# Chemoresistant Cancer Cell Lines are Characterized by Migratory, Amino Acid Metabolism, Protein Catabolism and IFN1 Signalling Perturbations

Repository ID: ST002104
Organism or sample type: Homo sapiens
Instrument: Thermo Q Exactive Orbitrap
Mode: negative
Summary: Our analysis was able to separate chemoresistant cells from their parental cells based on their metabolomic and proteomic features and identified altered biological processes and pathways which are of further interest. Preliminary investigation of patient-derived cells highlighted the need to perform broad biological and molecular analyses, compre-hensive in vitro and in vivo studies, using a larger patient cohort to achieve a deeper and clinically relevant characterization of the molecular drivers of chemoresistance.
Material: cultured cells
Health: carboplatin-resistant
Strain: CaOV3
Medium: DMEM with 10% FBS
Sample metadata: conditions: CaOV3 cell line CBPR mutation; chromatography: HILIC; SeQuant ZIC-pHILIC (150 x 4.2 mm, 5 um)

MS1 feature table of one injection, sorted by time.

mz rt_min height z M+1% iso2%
156.8774 15.48 2.1e6 - - -
555.6365 15.48 2.0e6 - - -
649.5252 15.48 1.9e6 - - -
550.6806 15.48 1.8e6 - - -
552.6786 15.48 1.7e6 - - -
467.6770 15.48 1.6e6 - - -
648.5259 15.48 1.5e6 - - -
679.5033 15.48 1.3e6 - - -
532.6102 15.48 1.3e6 - - -
779.5555 15.48 1.2e6 - - -
332.7503 15.48 1.1e6 - - -
736.4633 15.48 1.1e6 - - -
533.6084 15.48 1.1e6 - - -
784.5158 15.48 1.1e6 - - -
644.5726 15.48 1.1e6 - - -
680.5016 15.48 1.0e6 - - -
781.5523 15.48 9.5e5 - - -
527.6330 15.48 9.3e5 - - -
218.8778 15.48 8.9e5 - - -
490.7227 15.48 8.8e5 - - -
553.6380 15.48 8.3e5 - - -
734.4681 15.48 8.2e5 - - -
823.4009 15.48 8.1e5 - - -
618.0679 15.48 7.7e5 - - -
646.5274 15.48 7.4e5 - - -
489.7630 15.48 6.0e5 - - -
738.4590 15.48 5.9e5 - - -
543.7272 15.48 5.8e5 - - -
214.8362 15.49 3.4e6 - - -
798.4152 15.49 1.7e6 - - -
590.5685 15.49 1.3e6 - - -
677.5065 15.49 8.9e5 - - -
639.5440 15.49 8.2e5 - - -
588.5721 15.49 7.2e5 - - -
92.9174 15.49 6.9e5 - - -
675.5101 15.49 6.9e5 - - -
437.7220 15.49 6.8e5 - - -
604.5978 15.49 6.5e5 - - -
584.5895 15.49 6.5e5 - - -
439.6946 15.49 5.8e5 - - -
575.6079 15.49 5.6e5 - - -
610.5949 15.51 2.1e6 - - -
460.6974 15.51 1.4e6 - - -
237.1258 15.51 1.1e6 - - -
554.6762 15.51 9.1e5 - - -
352.7828 15.51 7.4e5 - - -
617.0693 15.51 7.2e5 - - -
671.5269 15.51 6.5e5 - - -
548.6413 15.52 3.6e6 1 27 110
125.0009 15.52 3.6e6 - - -
458.6951 15.52 2.0e6 - - -
592.6270 15.52 1.5e6 - - -
375.7636 15.52 1.2e6 - - -
612.5889 15.52 1.1e6 - - -
481.6973 15.52 1.1e6 - - -
664.5557 15.52 9.6e5 - - -
634.6229 15.52 9.5e5 - - -
573.6425 15.52 6.8e5 - - -
204.9411 15.52 6.7e5 - - -
735.4654 15.52 6.7e5 - - -
970.2944 15.52 6.4e5 - - -
379.7406 15.52 5.9e5 - - -
795.4163 15.52 5.7e5 - - -
608.5974 15.54 2.7e6 - - -
474.7132 15.54 2.7e6 - - -
552.6349 15.54 2.6e6 - - -
436.7181 15.54 2.0e6 - - -
590.6301 15.54 1.9e6 - - -
457.6959 15.54 1.8e6 - - -
459.6928 15.54 1.7e6 - - -
520.6594 15.54 1.4e6 - - -
648.5863 15.54 1.4e6 - - -
521.6580 15.54 1.4e6 - - -
546.6469 15.54 1.4e6 - - -
511.6742 15.54 1.1e6 - - -
429.7153 15.54 1.1e6 - - -
489.6746 15.54 9.3e5 - - -
731.4848 15.54 7.5e5 - - -
236.8656 15.55 2.8e6 - - -
494.6761 15.55 2.4e6 - - -
534.6689 15.55 2.3e6 1 24 -
656.6023 15.55 1.9e6 - - -
491.6810 15.55 1.8e6 - - -
274.8393 15.55 1.7e6 - - -
424.7388 15.55 1.4e6 - - -
544.6631 15.55 9.6e5 - - -
554.6306 15.55 9.1e5 - - -
422.7420 15.55 9.1e5 - - -
510.6748 15.55 8.5e5 - - -
578.6176 15.55 5.8e5 - - -
336.8395 15.57 3.7e6 - - -
176.9101 15.57 3.6e6 - - -
396.8426 15.57 3.2e6 - - -
234.8687 15.57 3.0e6 - - -
530.6735 15.57 2.7e6 - - -
270.8451 15.57 2.2e6 - - -
398.8398 15.57 1.7e6 - - -
126.9978 15.57 1.5e6 - - -
515.6833 15.57 1.3e6 - - -
398.7675 15.57 1.2e6 - - -
483.6955 15.57 1.2e6 - - -
457.7251 15.57 1.0e6 - - -
512.6744 15.57 9.3e5 - - -
486.7035 15.57 8.6e5 - - -
522.6567 15.57 8.6e5 - - -
196.8699 15.57 8.3e5 - - -
506.6985 15.57 7.9e5 - - -
425.7387 15.57 7.9e5 - - -
393.7623 15.57 7.2e5 - - -
275.1247 15.57 6.1e5 - - -
146.9828 15.58 3.1e6 - - -
532.6713 15.58 3.1e6 - - -
596.6464 15.58 2.8e6 - - -
536.6930 15.58 1.9e6 - - -
638.6357 15.58 1.5e6 - - -
646.6489 15.58 1.4e6 - - -
600.6402 15.58 1.3e6 - - -
427.7467 15.58 1.3e6 - - -
453.7174 15.58 1.3e6 - - -
485.7057 15.58 1.3e6 - - -
148.9797 15.58 1.0e6 - - -
477.7207 15.58 9.7e5 - - -
505.6980 15.58 9.6e5 - - -
482.6964 15.58 8.2e5 - - -
537.6844 15.58 8.0e5 - - -
640.6328 15.58 7.4e5 - - -
446.7435 15.58 7.0e5 - - -
704.6086 15.58 6.8e5 - - -
447.7421 15.58 6.7e5 - - -
475.7194 15.58 5.9e5 - - -
538.6876 15.60 4.4e6 - - -
254.8285 15.60 3.3e6 - - -
520.7212 15.60 2.9e6 - - -
272.8423 15.60 2.8e6 - - -
540.6854 15.60 2.8e6 - - -
522.7185 15.60 2.4e6 - - -
578.6787 15.60 1.8e6 - - -
580.6769 15.60 1.8e6 - - -
518.7256 15.60 1.6e6 - - -
369.7880 15.60 1.3e6 - - -
451.7500 15.60 1.3e6 - - -
636.6362 15.60 1.2e6 - - -
448.7414 15.60 9.5e5 - - -
397.7690 15.60 9.2e5 - - -
500.7237 15.60 7.4e5 - - -
479.7296 15.60 7.2e5 - - -
429.7431 15.60 7.1e5 - - -
509.7082 15.60 7.0e5 - - -
517.6816 15.60 7.0e5 - - -
658.6484 15.60 6.4e5 - - -
542.7279 15.60 6.0e5 - - -
202.8861 15.61 4.2e6 - - -
462.7632 15.61 3.5e6 - - -
478.7324 15.61 2.9e6 - - -
530.7321 15.61 1.7e6 - - -
584.6969 15.61 1.6e6 - - -
393.7905 15.61 1.5e6 - - -
644.6529 15.61 1.4e6 - - -
533.7116 15.61 1.4e6 - - -
389.7844 15.61 1.3e6 - - -
626.6853 15.61 1.3e6 - - -
129.0555 15.61 1.2e6 - - -
582.6747 15.61 1.2e6 - - -
446.7721 15.61 1.2e6 - - -
628.6838 15.61 1.1e6 - - -
262.8416 15.61 9.9e5 - - -
417.7648 15.61 9.5e5 - - -
297.8830 15.61 9.5e5 - - -
452.7490 15.61 8.7e5 - - -
642.6551 15.61 8.5e5 - - -
399.7659 15.61 8.4e5 - - -
471.7453 15.61 8.1e5 - - -
419.7625 15.61 7.7e5 - - -
672.6941 15.61 7.5e5 - - -
370.7865 15.61 6.4e5 - - -
282.8742 15.61 6.3e5 - - -
368.7896 15.61 6.1e5 - - -
686.6426 15.61 6.0e5 - - -
441.7665 15.61 5.9e5 - - -
556.7145 15.61 5.5e5 - - -
160.9411 15.63 4.4e6 - - -
528.7343 15.63 4.1e6 - - -
464.7605 15.63 3.0e6 1 29 -
460.7669 15.63 2.8e6 - - -
586.6927 15.63 2.6e6 - - -
526.7375 15.63 2.5e6 - - -
508.7714 15.63 2.4e6 - - -
242.8784 15.63 2.2e6 - - -
568.7248 15.63 2.1e6 - - -
366.8083 15.63 2.0e6 - - -
406.8003 15.63 1.9e6 - - -
445.7749 15.63 1.8e6 - - -
308.8502 15.63 1.8e6 - - -
632.7011 15.63 1.8e6 - - -
616.7317 15.63 1.7e6 - - -
239.9245 15.63 1.5e6 - - -
588.6897 15.63 1.5e6 - - -
524.7227 15.63 1.4e6 - - -
114.9542 15.63 1.3e6 - - -
413.7875 15.63 1.3e6 - - -
